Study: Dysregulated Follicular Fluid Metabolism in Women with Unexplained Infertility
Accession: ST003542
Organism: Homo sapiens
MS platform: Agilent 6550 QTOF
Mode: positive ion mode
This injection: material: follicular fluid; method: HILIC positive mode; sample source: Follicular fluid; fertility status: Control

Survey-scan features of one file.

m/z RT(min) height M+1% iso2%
304.297 0.96 5.3e4 - -
372.240 0.96 2.5e4 - -
358.225 0.96 2.0e4 - -
326.375 0.96 9.2e3 - -
338.339 1.05 2.4e5 - -
540.530 1.05 1.2e5 - -
374.299 1.05 8.2e4 - -
512.499 1.05 6.3e4 - -
568.561 1.05 5.3e4 - -
430.239 1.05 3.5e4 - -
664.455 1.05 3.0e4 - -
663.448 1.05 2.5e4 - -
570.452 1.05 2.5e4 33 -
634.446 1.05 2.4e4 - -
590.420 1.05 2.3e4 - -
526.426 1.05 2.3e4 - -
614.477 1.05 2.2e4 - -
556.437 1.05 2.0e4 - -
600.462 1.05 2.0e4 - -
482.400 1.05 1.9e4 - -
512.411 1.05 1.9e4 - -
658.502 1.05 1.8e4 42 -
341.263 1.05 1.5e4 - -
468.384 1.05 1.5e4 - -
702.529 1.05 1.4e4 - -
644.488 1.05 1.4e4 - -
708.484 1.05 1.4e4 - -
766.524 1.05 1.3e4 - -
584.467 1.05 1.2e4 - -
496.416 1.05 1.1e4 - -
688.513 1.05 1.1e4 - -
458.344 1.05 1.1e4 - -
429.314 1.05 1.1e4 - -
301.138 1.05 1.0e4 - -
609.277 1.10 6.0e6 37 7
139.122 1.10 5.2e5 - -
389.248 1.10 4.6e5 18 -
316.209 1.10 4.2e5 16 -
331.206 1.10 1.5e5 - -
447.289 1.10 1.0e5 23 -
442.333 1.10 8.0e4 29 -
376.315 1.10 8.0e4 25 -
367.265 1.10 7.8e4 - -
384.292 1.10 7.3e4 - -
150.126 1.10 5.8e4 - -
500.374 1.10 4.1e4 29 -
390.292 1.10 2.6e4 - -
385.289 1.10 2.2e4 - -
360.234 1.10 1.8e4 - -
578.369 1.10 1.5e4 - -
607.259 1.10 1.4e4 - -
437.190 1.14 2.9e6 23 4
415.208 1.14 2.0e6 23 3
453.164 1.14 1.7e6 25 9
274.272 1.14 1.1e6 16 -
511.314 1.14 7.4e5 28 7
119.084 1.14 4.2e5 9 -
130.157 1.14 3.3e5 8 -
302.303 1.14 3.0e5 19 -
432.234 1.14 2.5e5 - -
330.334 1.14 2.0e5 19 3
530.307 1.14 1.6e5 29 -
459.245 1.14 1.6e5 - -
485.354 1.14 1.6e5 24 6
259.149 1.14 1.0e5 11 -
303.175 1.14 8.1e4 - -
359.269 1.14 7.6e4 21 -
358.364 1.14 7.1e4 24 -
608.380 1.14 6.2e4 - -
473.263 1.14 5.7e4 - -
780.451 1.14 4.6e4 - -
228.229 1.14 4.4e4 - -
652.405 1.14 4.2e4 38 -
474.278 1.14 4.1e4 - -
257.133 1.14 3.9e4 - -
102.090 1.14 3.5e4 - -
281.135 1.14 3.4e4 - -
489.325 1.14 3.2e4 - -
135.078 1.14 3.2e4 - -
446.249 1.14 3.0e4 - -
318.297 1.14 2.9e4 - -
356.349 1.14 2.7e4 - -
258.276 1.14 2.4e4 - -
696.431 1.14 2.3e4 50 -
471.321 1.14 2.2e4 - -
824.477 1.14 2.2e4 - -
286.213 1.14 1.9e4 - -
148.110 1.14 1.8e4 - -
105.069 1.14 1.6e4 - -
281.193 1.14 1.6e4 - -
115.052 1.14 1.5e4 - -
405.217 1.14 1.3e4 - -
740.457 1.14 1.3e4 - -
529.378 1.14 1.3e4 - -
421.256 1.14 1.3e4 - -
301.158 1.14 1.2e4 - -
286.307 1.14 1.2e4 - -
443.269 1.14 1.2e4 - -
244.261 1.14 1.2e4 - -
613.336 1.14 1.1e4 - -
557.354 1.14 1.1e4 - -
132.100 1.14 9.8e3 - -
245.134 1.18 3.4e5 10 -
516.294 1.18 2.8e5 28 -
604.349 1.18 1.7e5 26 16
648.375 1.18 1.5e5 - -
560.323 1.18 1.5e5 26 -
692.401 1.18 1.2e5 29 19
527.287 1.18 1.1e5 27 -
246.240 1.18 1.1e5 - -
432.275 1.18 8.4e4 18 -
736.426 1.18 8.3e4 31 -
521.252 1.18 8.2e4 21 -
520.328 1.18 8.0e4 - -
565.278 1.18 7.7e4 24 -
564.354 1.18 7.5e4 28 -
476.302 1.18 7.5e4 24 -
289.159 1.18 7.2e4 - -
217.168 1.18 7.0e4 15 -
382.412 1.18 5.9e4 25 -
472.270 1.18 5.8e4 - -
488.296 1.18 5.4e4 - -
388.250 1.18 4.9e4 - -
272.183 1.18 4.8e4 - -
653.330 1.18 4.3e4 30 -
116.106 1.18 3.8e4 - -
230.245 1.18 3.6e4 - -
243.181 1.18 3.4e4 - -
650.388 1.18 3.1e4 43 -
697.356 1.18 3.1e4 - -
349.180 1.18 2.5e4 - -
170.124 1.18 2.3e4 25 -
393.206 1.18 2.2e4 34 -
213.108 1.18 2.1e4 - -
628.378 1.18 2.1e4 58 -
499.271 1.18 2.0e4 - -
672.403 1.18 1.9e4 62 -
543.297 1.18 1.9e4 27 -
525.284 1.18 1.9e4 - -
218.209 1.18 1.8e4 - -
625.276 1.18 1.8e4 31 -
581.252 1.18 1.7e4 - -
248.219 1.18 1.7e4 - -
515.307 1.18 1.6e4 - -
569.308 1.18 1.6e4 - -
537.225 1.18 1.4e4 - -
716.429 1.18 1.3e4 69 -
371.224 1.18 1.2e4 - -
587.324 1.18 1.1e4 - -
370.411 1.18 1.1e4 - -
694.918 1.18 1.1e4 - -
184.122 1.18 1.0e4 - -
212.184 1.18 1.0e4 - -
631.351 1.18 9.5e3 - -
231.118 1.22 3.8e5 9 1
177.062 1.22 1.9e5 8 -
477.226 1.22 7.6e4 22 -
433.201 1.22 6.8e4 20 -
305.154 1.22 3.8e4 - -
434.237 1.22 3.2e4 - -
344.224 1.22 3.0e4 19 -
275.144 1.22 2.9e4 - -
428.245 1.22 2.8e4 19 -
209.136 1.22 2.1e4 - -
363.200 1.22 1.9e4 - -
283.172 1.22 1.9e4 - -
411.218 1.22 1.8e4 - -
279.135 1.22 1.8e4 - -
315.222 1.22 1.6e4 - -
327.198 1.22 1.6e4 - -
133.083 1.22 1.5e4 - -
201.107 1.22 1.5e4 - -
448.252 1.22 1.5e4 - -
367.193 1.22 1.3e4 - -
300.198 1.22 1.3e4 - -
519.292 1.22 1.1e4 - -
391.194 1.22 1.1e4 - -
505.273 1.22 1.1e4 - -
290.266 1.22 9.9e3 - -
603.301 1.22 9.5e3 - -
261.128 1.28 5.8e4 10 -
389.174 1.28 5.7e4 17 -
187.092 1.28 4.4e4 - -
195.120 1.28 2.6e4 - -
239.146 1.28 2.2e4 - -
207.108 1.28 1.8e4 - -
185.128 1.28 1.6e4 - -
100.075 1.28 1.4e4 - -
323.169 1.28 1.0e4 - -
217.103 1.33 2.4e5 7 10
345.149 1.33 7.7e4 15 -
176.126 1.33 1.2e4 - -
173.077 1.39 1.1e5 6 -
301.123 1.39 7.2e4 14 -
255.075 1.39 1.7e4 - -
123.054 1.39 1.1e4 - -
189.101 1.44 2.6e6 11 1
171.090 1.44 6.5e4 15 -
293.240 1.44 4.1e4 16 -
162.110 1.44 3.1e4 - -
104.069 1.44 1.5e4 - -
104.015 1.44 1.4e4 - -
257.097 1.44 1.3e4 - -
169.074 1.44 1.1e4 - -
246.204 1.50 7.8e4 14 -
172.038 1.50 6.2e4 6 5
153.064 1.50 1.0e4 - -
208.152 1.57 8.2e4 10 -
249.074 1.57 5.4e4 12 5
362.237 1.57 1.1e4 23 -
202.178 1.63 1.9e6 11 1
235.059 1.63 2.0e5 10 4
108.988 1.63 9.1e4 - -
151.009 1.63 4.6e4 - -
102.090 1.63 3.7e4 - -
163.015 1.63 2.1e4 - -
215.023 1.63 1.5e4 - -
117.020 1.63 1.4e4 - -
199.049 1.71 2.2e5 6 4
131.025 1.71 1.3e4 - -
158.127 1.76 3.9e4 9 -
197.033 1.76 2.1e4 - -
118.121 1.76 1.4e4 - -
112.085 1.76 1.1e4 - -
672.403 1.76 1.0e4 26 -
232.152 1.76 9.6e3 - -
171.148 1.84 4.4e4 11 -
183.072 1.84 1.0e4 - -
227.098 1.90 3.9e4 9 -
146.080 1.90 2.6e4 - -
301.134 1.90 2.4e4 13 -
205.116 1.97 1.4e5 7 2
279.152 1.97 8.9e4 12 3
495.237 1.97 5.0e4 22 5
451.211 1.97 4.9e4 18 4
158.061 1.97 4.1e4 11 -
539.262 1.97 3.6e4 23 6
175.088 1.97 3.3e4 - -
133.074 1.97 3.1e4 - -
407.185 1.97 2.7e4 18 5
583.288 1.97 1.8e4 32 -
220.115 1.97 1.6e4 11 -
311.123 1.97 9.4e3 21 -
144.111 2.03 1.0e4 - -
269.108 2.03 9.3e3 - -
104.106 2.27 7.7e6 5 -
241.077 2.27 9.9e4 9 -
257.049 2.27 1.0e4 - -
158.152 2.43 5.1e4 11 -
208.116 2.59 5.5e5 8 1
230.097 2.59 1.6e4 10 -
205.095 2.64 4.2e4 14 -
150.111 2.80 6.8e4 7 -
652.331 2.86 1.1e4 48 12
348.116 3.11 9.4e3 25 -
114.065 3.17 3.2e6 4 -
227.123 3.17 7.0e4 10 -
249.104 3.17 2.7e4 10 -
152.020 3.17 1.3e4 - -
136.047 3.24 1.6e5 4 -
158.962 3.29 1.5e4 - -
430.909 3.29 1.4e4 - -
319.072 3.37 6.4e4 12 8
663.447 3.37 1.0e4 48 14
336.124 3.37 9.0e3 - -
226.114 3.45 1.5e5 - -
137.069 3.45 5.1e4 9 -
416.223 3.45 1.3e4 26 -
127.071 3.51 3.5e4 - -
239.040 3.51 1.6e4 11 8
201.085 3.58 9.6e5 8 1
223.067 3.58 1.3e5 9 2
147.075 3.58 1.4e4 - -
204.132 3.69 1.1e5 9 2
145.096 3.69 4.5e4 7 -
136.059 3.76 1.6e4 - -
268.103 3.81 1.9e4 16 -
312.114 3.81 1.2e4 17 -
128.069 3.88 1.1e4 - -
137.044 4.01 3.5e4 - -
130.096 4.11 1.7e5 6 -
112.085 4.11 1.8e4 6 -
559.512 4.11 1.3e4 36 -
587.542 4.11 1.0e4 40 -
155.052 4.17 3.3e4 6 -
585.369 4.24 2.3e4 31 -
143.152 4.24 1.8e4 10 -
112.049 4.24 1.2e4 - -
129.101 4.24 9.1e3 - -
231.143 4.40 2.0e5 9 -
172.106 4.40 6.7e4 10 -
279.134 4.40 2.3e4 17 -
166.070 4.40 2.2e4 - -
205.116 4.40 1.8e4 20 -
350.171 4.40 1.6e4 27 -
537.530 4.40 1.3e4 37 -
263.103 4.40 1.2e4 16 -
565.561 4.40 1.1e4 38 -
316.245 4.45 2.3e4 20 -
134.071 4.45 2.3e4 9 -
126.101 4.45 1.5e4 - -
297.145 4.45 1.3e4 16 -
158.061 4.45 1.2e4 - -
423.166 4.45 9.7e3 - -
252.160 4.45 9.6e3 - -
147.075 4.53 5.2e5 5 1
249.074 4.53 7.6e4 - -
609.275 4.53 6.9e4 36 -
314.229 4.53 2.9e4 17 -
112.111 4.53 1.3e4 - -
129.064 4.53 1.1e4 - -
241.146 4.53 1.0e4 - -
253.125 4.58 3.4e5 9 1
496.336 4.58 2.0e5 27 -
518.317 4.58 4.6e4 25 -
382.412 4.58 2.0e4 30 -
288.214 4.58 1.6e4 - -
814.624 4.58 1.5e4 51 -
286.198 4.58 1.3e4 20 -
542.316 4.58 1.2e4 32 -
786.593 4.58 1.1e4 46 -
320.160 4.58 1.1e4 24 -
310.198 4.58 9.8e3 - -
520.335 4.67 6.1e4 24 -
522.350 4.67 3.6e4 28 -
524.366 4.67 3.0e4 28 7
167.116 4.67 2.5e4 12 -
544.334 4.67 2.2e4 26 -
157.142 4.67 1.6e4 - -
121.038 4.67 1.4e4 - -
546.348 4.67 1.4e4 35 -
562.328 4.67 9.1e3 - -
269.099 4.72 4.2e4 13 -
448.252 4.72 1.3e4 - -
230.184 4.72 1.2e4 - -
240.177 4.72 1.2e4 - -
285.097 4.79 5.9e4 17 7
188.069 4.86 1.2e6 11 1
247.142 4.86 1.0e6 14 1
118.064 4.86 2.2e5 8 -
306.190 4.86 1.9e5 16 -
144.079 4.86 1.8e5 10 -
146.058 4.86 1.3e5 - -
170.058 4.86 5.6e4 13 -
181.024 4.86 4.5e4 - -
117.056 4.86 4.2e4 - -
143.071 4.86 3.7e4 - -
115.053 4.86 3.5e4 11 -
183.022 4.86 1.9e4 - -
142.063 4.86 1.9e4 - -
160.074 4.86 9.6e3 - -
534.290 4.96 3.1e4 28 -
128.091 4.96 2.3e4 - -
555.383 4.96 2.2e4 28 -
206.980 5.03 3.2e4 - -
290.844 5.03 1.2e4 - -
158.116 5.22 2.0e5 8 -
246.167 5.22 1.5e4 - -
450.210 5.31 1.8e4 23 15
196.071 5.31 1.1e4 - -
479.296 5.31 1.0e4 - -
255.226 5.31 1.0e4 - -
394.244 5.39 2.6e4 21 -
379.174 5.39 2.1e4 - -
465.280 5.39 1.8e4 26 -
408.260 5.39 1.1e4 28 -
534.336 5.39 9.6e3 38 -
434.236 5.47 3.6e4 25 -
114.075 5.47 1.6e4 - -
505.273 5.47 1.3e4 34 30
160.179 5.47 1.2e4 - -
240.177 5.47 1.1e4 - -
259.137 5.47 1.0e4 - -
182.056 5.54 1.0e5 7 7
302.108 5.54 8.4e4 - -
232.152 5.54 8.4e4 12 -
363.200 5.54 5.9e4 - -
115.122 5.54 4.1e4 - -
341.219 5.54 3.1e4 21 -
477.279 5.54 2.1e4 27 -
406.242 5.54 1.9e4 23 -
591.358 5.54 1.6e4 - -
412.255 5.54 1.5e4 - -
200.184 5.54 1.4e4 - -
364.198 5.54 1.3e4 34 -
455.296 5.54 1.3e4 34 -
113.106 5.54 1.2e4 - -
271.221 5.54 1.1e4 18 -
548.316 5.54 1.1e4 38 -
336.155 5.54 1.1e4 22 -
143.152 5.54 9.8e3 - -
575.490 5.54 9.6e3 28 -
144.100 5.61 1.5e6 6 1
286.135 5.61 5.3e4 11 -
264.153 5.61 3.3e4 - -
166.082 5.61 2.7e4 - -
350.170 5.61 2.2e4 21 -
132.100 5.61 1.6e4 - -
498.338 5.61 1.3e4 32 -
427.301 5.61 1.1e4 26 -
